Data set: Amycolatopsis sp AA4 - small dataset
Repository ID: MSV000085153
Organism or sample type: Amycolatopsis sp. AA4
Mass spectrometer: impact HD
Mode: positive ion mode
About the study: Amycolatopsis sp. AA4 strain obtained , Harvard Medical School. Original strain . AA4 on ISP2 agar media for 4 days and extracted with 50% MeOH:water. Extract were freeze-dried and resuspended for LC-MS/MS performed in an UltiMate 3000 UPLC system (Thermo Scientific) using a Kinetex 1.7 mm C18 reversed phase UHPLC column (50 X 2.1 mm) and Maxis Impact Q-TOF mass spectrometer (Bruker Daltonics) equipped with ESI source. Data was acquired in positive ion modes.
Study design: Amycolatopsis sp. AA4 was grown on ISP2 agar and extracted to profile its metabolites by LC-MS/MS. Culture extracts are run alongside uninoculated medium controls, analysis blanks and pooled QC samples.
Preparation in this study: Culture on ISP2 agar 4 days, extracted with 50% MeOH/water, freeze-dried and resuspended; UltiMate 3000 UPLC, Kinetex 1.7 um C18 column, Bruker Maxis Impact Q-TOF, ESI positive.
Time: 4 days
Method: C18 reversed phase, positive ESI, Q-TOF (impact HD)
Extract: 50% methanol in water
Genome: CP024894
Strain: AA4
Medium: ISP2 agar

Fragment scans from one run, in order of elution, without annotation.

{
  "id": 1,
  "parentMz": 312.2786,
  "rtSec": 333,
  "peaks": [[62.0283,191],[67.0226,72],[69.0379,286],[79.0240,146],[81.0393,407],[83.0549,290],[91.0253,198],[93.0414,349],[95.0567,444],[97.0380,60],[97.0729,286],[98.0363,60],[105.0424,113],[106.0445,70],[107.0579,354],[109.0742,232],[111.0542,102],[111.0899,93],[121.0768,404],[123.0927,112],[130.0631,66],[135.0923,367],[149.1086,358],[151.1250,49],[163.1269,214],[177.1437,135],[196.1519,60],[233.2146,51],[238.2039,62],[251.2218,63],[253.0934,59],[268.2849,57],[294.2662,1000],[295.2524,502],[296.2540,157],[312.2774,224]]
}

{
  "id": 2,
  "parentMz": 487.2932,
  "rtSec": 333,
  "peaks": [[263.0335,400],[264.0353,41],[319.0983,770],[320.1012,144],[375.1639,1000],[376.1678,245],[431.2283,95],[432.2313,42]]
}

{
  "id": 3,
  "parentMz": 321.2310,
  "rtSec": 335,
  "peaks": [[81.0395,59],[95.0558,52],[107.0589,43],[109.0373,107],[123.0548,179],[135.0552,71],[135.0921,33],[145.0783,41],[149.0736,33],[159.0963,43],[175.0910,31],[191.1602,68],[193.1400,1000],[194.1434,89],[289.2050,49],[301.1635,60],[321.2321,136]]
}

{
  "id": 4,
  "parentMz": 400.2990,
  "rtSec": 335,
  "peaks": [[84.0146,462],[84.9977,35],[95.0574,80],[97.0751,35],[102.0275,372],[109.0748,32],[123.0912,38],[130.0251,951],[131.0294,59],[133.0754,30],[148.0374,1000],[149.0399,58]]
}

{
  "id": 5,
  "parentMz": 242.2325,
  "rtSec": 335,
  "peaks": [[71.0552,64],[74.0285,43],[83.0565,52],[88.0467,156],[102.0645,123],[116.0804,110],[122.0359,39],[123.0924,49],[130.0975,60],[158.1313,62],[172.0899,37],[198.0713,35],[200.1800,39],[242.2332,1000]]
}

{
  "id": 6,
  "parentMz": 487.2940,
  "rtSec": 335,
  "peaks": [[127.0135,32],[163.0416,45],[263.0329,277],[264.0375,52],[301.1597,77],[319.0983,580],[320.0991,126],[375.1643,1000],[376.1683,254],[377.1746,40],[393.1820,36],[431.2268,97],[485.3161,59],[487.2944,40]]
}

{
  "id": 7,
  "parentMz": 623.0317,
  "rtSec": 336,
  "peaks": [[291.9267,31],[321.2293,289],[322.2610,1000],[323.2637,203],[331.9432,77],[351.9508,34],[393.9630,147],[413.9684,58],[415.9643,69],[455.9817,112],[475.9889,101],[477.9849,215],[540.0023,541],[541.0092,66],[558.0156,161],[623.0314,735]]
}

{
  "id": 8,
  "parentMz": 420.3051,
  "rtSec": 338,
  "peaks": [[91.0257,52],[119.0254,110],[122.0727,34],[123.0193,159],[123.0912,32],[128.9936,55],[136.0514,1000],[137.0553,93],[138.9798,40],[140.0470,31],[147.0216,156],[152.0497,31],[165.0334,762],[166.0371,100],[182.0607,312],[185.0658,37]]
}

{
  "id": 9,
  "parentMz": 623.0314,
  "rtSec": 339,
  "peaks": [[289.9297,44],[291.9273,43],[321.2290,397],[322.2600,1000],[323.2639,183],[331.9431,94],[353.9436,43],[393.9615,151],[413.9695,76],[415.9662,85],[455.9837,150],[457.9809,58],[475.9894,162],[477.9871,299],[540.0040,838],[541.0098,82],[558.0156,238],[623.0309,902]]
}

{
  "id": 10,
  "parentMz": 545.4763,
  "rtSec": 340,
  "peaks": [[69.0380,96],[71.0537,41],[83.0557,349],[85.0713,65],[97.0729,673],[98.0771,41],[111.0903,548],[112.0942,62],[125.1075,297],[127.1226,35],[139.1251,130],[153.1414,113],[209.2085,45],[227.2209,1000],[228.2247,184]]
}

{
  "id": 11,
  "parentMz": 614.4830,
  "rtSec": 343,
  "peaks": [[89.0300,558],[90.0332,44],[131.0455,31],[133.0616,1000],[134.0658,68],[175.0778,34],[177.0919,343],[178.0978,35],[221.1209,52],[273.1671,42],[283.1630,43],[301.1623,109],[303.1783,36],[315.1742,65],[316.1895,33],[317.1954,97],[327.1871,45],[329.1988,43],[331.2106,79],[371.2244,89],[386.2607,65],[415.2466,384],[416.2481,97],[497.2737,36],[614.4805,52]]
}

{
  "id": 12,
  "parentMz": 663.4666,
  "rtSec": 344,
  "peaks": [[84.9972,83],[117.0638,70],[136.0387,78],[145.0251,217],[162.0271,122],[163.0406,62],[175.1128,90],[301.1659,263],[315.1767,66],[317.1936,135],[319.2253,61],[321.2274,105],[322.2358,67],[331.2094,145],[335.2437,65],[336.2769,71],[350.2533,110],[364.2735,581],[365.2751,171],[367.2150,64],[367.2743,52],[372.2404,161],[373.2442,70],[376.2707,227],[386.2571,291],[396.2424,162],[397.2507,54],[398.2530,112],[418.2314,132],[420.2299,99],[497.2808,62],[519.2532,157],[520.2739,67],[622.0257,74],[661.4144,71],[663.4648,1000]]
}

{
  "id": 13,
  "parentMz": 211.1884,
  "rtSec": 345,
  "peaks": [[67.0218,246],[68.0269,33],[69.0373,129],[79.0241,157],[81.0395,618],[82.0438,40],[83.0542,112],[85.0358,63],[93.0415,111],[95.0570,1000],[96.0596,50],[97.0722,113],[98.0325,48],[107.0600,43],[109.0743,272],[123.0912,116],[138.1023,33],[154.0526,35],[167.0388,106],[169.0535,215],[183.1309,55],[193.0581,200]]
}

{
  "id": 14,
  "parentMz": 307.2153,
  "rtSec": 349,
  "peaks": [[81.0387,56],[109.0368,105],[109.0747,47],[123.0550,327],[135.0578,67],[145.0774,52],[149.0719,37],[159.0976,52],[193.1400,1000],[194.1437,80],[203.1611,30],[206.1473,34],[207.1593,52],[289.2034,39],[307.2134,171]]
}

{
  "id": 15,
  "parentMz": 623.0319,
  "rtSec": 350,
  "peaks": [[291.9286,43],[315.1815,129],[331.9442,115],[351.9507,64],[393.9636,189],[413.9695,106],[415.9659,102],[455.9833,169],[457.9831,54],[475.9883,173],[477.9856,326],[540.0042,882],[541.0079,113],[558.0152,246],[623.0316,1000]]
}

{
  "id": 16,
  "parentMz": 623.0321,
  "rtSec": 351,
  "peaks": [[289.9315,43],[315.1787,218],[331.2122,89],[331.9419,82],[333.9426,39],[351.9531,54],[393.9629,188],[413.9707,88],[415.9675,115],[455.9832,119],[457.9797,61],[475.9879,185],[477.9831,283],[478.9884,34],[540.0037,709],[541.0068,97],[558.0155,282],[623.0312,1000]]
}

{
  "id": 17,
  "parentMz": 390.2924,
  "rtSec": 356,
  "peaks": [[95.0565,50],[102.0275,59],[104.0255,281],[109.0748,34],[120.0549,1000],[121.0586,97],[131.0259,40],[133.0081,294],[150.0356,347],[166.0649,304],[294.2674,55],[340.2759,129],[390.2908,264]]
}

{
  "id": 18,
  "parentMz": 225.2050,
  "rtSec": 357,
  "peaks": [[67.0223,242],[69.0384,87],[79.0251,31],[81.0396,469],[83.0549,164],[91.0254,45],[93.0425,67],[95.0570,1000],[96.0590,81],[97.0716,85],[107.0588,30],[109.0745,367],[110.0776,33],[123.0913,111],[137.1098,81]]
}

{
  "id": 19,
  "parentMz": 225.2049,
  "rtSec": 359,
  "peaks": [[67.0217,209],[69.0377,153],[79.0239,159],[80.0299,47],[81.0393,500],[83.0549,137],[91.0248,40],[93.0405,125],[95.0570,1000],[96.0595,47],[97.0742,38],[109.0734,355],[110.0779,36],[123.0919,50]]
}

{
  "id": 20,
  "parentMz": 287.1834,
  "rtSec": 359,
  "peaks": [[67.0217,120],[69.0387,115],[73.9997,53],[79.0229,113],[81.0400,205],[82.0429,56],[83.0536,124],[93.0396,78],[95.0567,1000],[96.0595,161],[97.0735,63],[103.0476,62],[108.0166,111],[109.0748,314],[110.0779,123],[117.0437,46],[121.0756,46],[123.0555,51],[123.0907,153],[135.0928,63],[148.0897,51],[151.1247,55],[163.1264,91],[198.0735,157],[199.0754,55],[243.2137,126],[244.2208,143],[287.1811,121]]
}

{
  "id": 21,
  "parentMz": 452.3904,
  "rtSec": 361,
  "peaks": [[89.0303,1000],[133.0617,781],[161.1178,196],[164.9104,286],[177.0871,209],[239.1312,523],[315.1753,296],[450.3548,219]]
}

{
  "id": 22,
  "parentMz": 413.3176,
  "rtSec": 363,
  "peaks": [[83.0549,71],[103.0253,77],[119.0624,62],[120.0550,1000],[121.0586,102],[140.0424,49],[149.0357,66],[150.0314,45],[166.0645,507],[167.0687,57],[320.2879,71],[411.1747,48],[413.3192,734]]
}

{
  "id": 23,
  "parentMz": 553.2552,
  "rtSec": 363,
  "peaks": [[97.0726,42],[119.0611,46],[223.0462,32],[313.2060,100],[329.1939,55],[355.0585,31],[419.1794,59],[550.3802,56],[550.6253,64],[551.3071,36],[551.3502,48],[551.6214,53],[553.2542,1000]]
}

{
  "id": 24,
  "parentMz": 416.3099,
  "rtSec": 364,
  "peaks": [[104.0245,35],[107.0590,34],[120.0551,1000],[121.0564,77],[121.0760,38],[131.0225,47],[133.0068,69],[149.0014,34],[150.0351,95],[166.0645,418],[167.0679,91],[366.2905,55],[413.3147,205],[414.3214,158]]
}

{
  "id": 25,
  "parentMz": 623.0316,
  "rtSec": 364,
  "peaks": [[125.9652,42],[289.9318,47],[329.1973,79],[331.9431,120],[351.9492,61],[393.9629,171],[413.9750,101],[415.9674,95],[455.9829,156],[457.9806,54],[475.9933,197],[477.9850,279],[540.0035,812],[541.0041,110],[558.0151,289],[559.0147,40],[623.0312,1000]]
}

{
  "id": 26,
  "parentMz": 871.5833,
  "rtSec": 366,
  "peaks": [[91.0095,46],[109.0742,40],[123.0918,35],[127.0143,45],[137.1081,45],[145.0262,164],[145.0625,59],[149.1090,56],[163.0385,374],[163.1267,157],[177.1444,68],[184.0532,33],[191.1599,184],[192.1649,34],[193.1763,68],[205.1767,72],[217.1786,45],[231.1941,60],[283.2286,37],[297.2297,36],[301.2409,69],[309.2311,32],[313.1998,59],[319.2531,57],[337.2628,195],[338.2666,34],[369.3412,32],[379.3121,32],[493.4366,71],[511.4467,128],[512.4507,49],[529.4579,1000],[530.4620,439],[531.4647,71],[547.4716,43]]
}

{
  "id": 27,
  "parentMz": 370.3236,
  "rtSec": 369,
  "peaks": [[85.0729,91],[86.0663,1000],[87.0723,62],[95.0566,147],[109.0735,56],[132.0768,581],[137.0731,43],[165.0295,92],[237.0968,48],[265.1676,52],[301.1648,38],[301.1995,113],[329.1989,202],[368.2075,42],[368.4177,43]]
}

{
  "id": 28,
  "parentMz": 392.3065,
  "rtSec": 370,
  "peaks": [[97.0720,58],[105.0428,72],[109.0726,62],[120.0575,65],[177.0722,52],[392.3081,1000]]
}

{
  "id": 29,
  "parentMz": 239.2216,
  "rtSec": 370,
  "peaks": [[67.0212,192],[79.0226,112],[81.0403,540],[82.0434,44],[83.0555,168],[85.0353,30],[93.0402,136],[95.0569,1000],[96.0619,80],[97.0710,84],[109.0739,298],[110.0792,39],[123.0914,112]]
}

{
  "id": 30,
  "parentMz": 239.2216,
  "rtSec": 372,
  "peaks": [[67.0215,290],[69.0386,112],[79.0262,38],[81.0399,763],[83.0558,161],[93.0392,112],[95.0569,1000],[96.0608,71],[97.0726,105],[98.0778,38],[109.0735,346],[111.0900,39],[123.0932,117],[135.0571,47]]
}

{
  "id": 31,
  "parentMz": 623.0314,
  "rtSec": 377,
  "peaks": [[289.9306,58],[331.9439,112],[341.1976,47],[351.9515,75],[353.9478,54],[373.9596,41],[393.9635,174],[395.9627,47],[413.9728,112],[415.9694,123],[455.9830,171],[457.9792,50],[475.9873,169],[477.9846,378],[540.0040,928],[541.0069,79],[558.0142,279],[623.0318,1000]]
}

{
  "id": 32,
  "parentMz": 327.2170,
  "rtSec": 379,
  "peaks": [[69.0401,61],[70.0412,84],[81.0400,55],[95.0583,98],[97.0368,100],[107.0563,59],[111.0877,58],[121.0752,121],[127.0149,51],[135.0922,90],[149.1123,72],[164.1291,54],[209.0959,65],[269.1208,70],[327.2160,1000]]
}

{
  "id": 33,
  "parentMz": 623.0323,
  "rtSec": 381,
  "peaks": [[269.9224,48],[289.9313,37],[290.9131,50],[315.2166,95],[329.9468,42],[331.9418,105],[351.9515,69],[393.9641,183],[395.9642,40],[413.9712,100],[415.9656,95],[455.9844,182],[457.9758,46],[475.9897,185],[477.9841,286],[540.0035,782],[541.0077,78],[558.0157,268],[623.0311,1000]]
}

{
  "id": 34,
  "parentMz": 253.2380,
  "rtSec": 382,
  "peaks": [[65.0070,33],[67.0227,179],[69.0367,45],[79.0234,105],[81.0397,547],[83.0560,73],[93.0410,80],[95.0570,1000],[96.0603,121],[97.0722,120],[99.9971,31],[109.0744,408],[119.0580,37],[121.0750,32],[123.0922,67],[137.1104,73],[147.0684,32],[178.0268,37],[183.0371,32],[212.2200,42]]
}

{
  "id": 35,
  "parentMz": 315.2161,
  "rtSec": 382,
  "peaks": [[68.0153,49],[69.0374,134],[71.0550,106],[75.0135,47],[81.0410,68],[82.0441,117],[84.0581,62],[89.0308,86],[94.0444,50],[95.0566,184],[96.0594,50],[97.0712,67],[103.0479,173],[109.0756,47],[110.0784,143],[114.0746,47],[124.0959,54],[138.1107,68],[168.1256,48],[177.1453,94],[188.1555,47],[210.0715,50],[228.0486,56],[251.2223,60],[271.2498,153],[272.2533,372],[289.2623,54],[290.2678,85],[315.2159,1000]]
}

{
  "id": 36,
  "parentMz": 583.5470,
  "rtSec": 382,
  "peaks": [[315.2162,1000],[316.2196,160],[583.5469,173]]
}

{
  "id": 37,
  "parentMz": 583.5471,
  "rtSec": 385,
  "peaks": [[313.1976,31],[315.2163,1000],[316.2187,159],[331.2552,33],[565.5357,48],[583.5472,498]]
}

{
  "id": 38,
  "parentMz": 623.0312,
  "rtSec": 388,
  "peaks": [[289.9310,61],[329.9508,42],[331.9411,79],[351.9521,63],[393.9628,174],[413.9698,106],[415.9659,106],[455.9815,136],[457.9749,72],[475.9891,171],[477.9852,261],[478.9827,44],[540.0040,847],[541.0057,74],[558.0150,228],[559.0187,39],[623.0314,1000]]
}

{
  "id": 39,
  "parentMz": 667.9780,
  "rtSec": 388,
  "peaks": [[84.9987,96],[87.0138,96],[97.0380,104],[99.0519,142],[101.0699,117],[115.0481,201],[116.0530,121],[117.0652,1000],[118.0699,108],[127.0153,146],[133.0660,127],[145.0273,632],[157.0798,228],[163.0390,640],[175.1137,836],[186.1033,149],[215.1255,247],[233.1587,185],[255.1410,154],[281.1160,108],[291.2009,106],[309.2150,100],[325.0957,136],[365.1026,146],[389.2421,340],[390.2407,158],[429.2715,102],[437.1866,98],[447.2855,145],[505.3231,150],[527.1538,166],[563.3674,150],[621.4148,156],[622.0320,272],[665.3049,158],[665.4891,127]]
}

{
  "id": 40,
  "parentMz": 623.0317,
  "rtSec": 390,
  "peaks": [[331.9418,72],[349.9565,40],[351.9509,73],[353.9469,41],[373.9530,46],[393.9624,181],[413.9690,111],[415.9672,85],[455.9845,195],[457.9736,53],[475.9901,187],[477.9847,318],[540.0031,873],[541.0093,69],[558.0135,275],[559.0141,43],[623.0319,1000]]
}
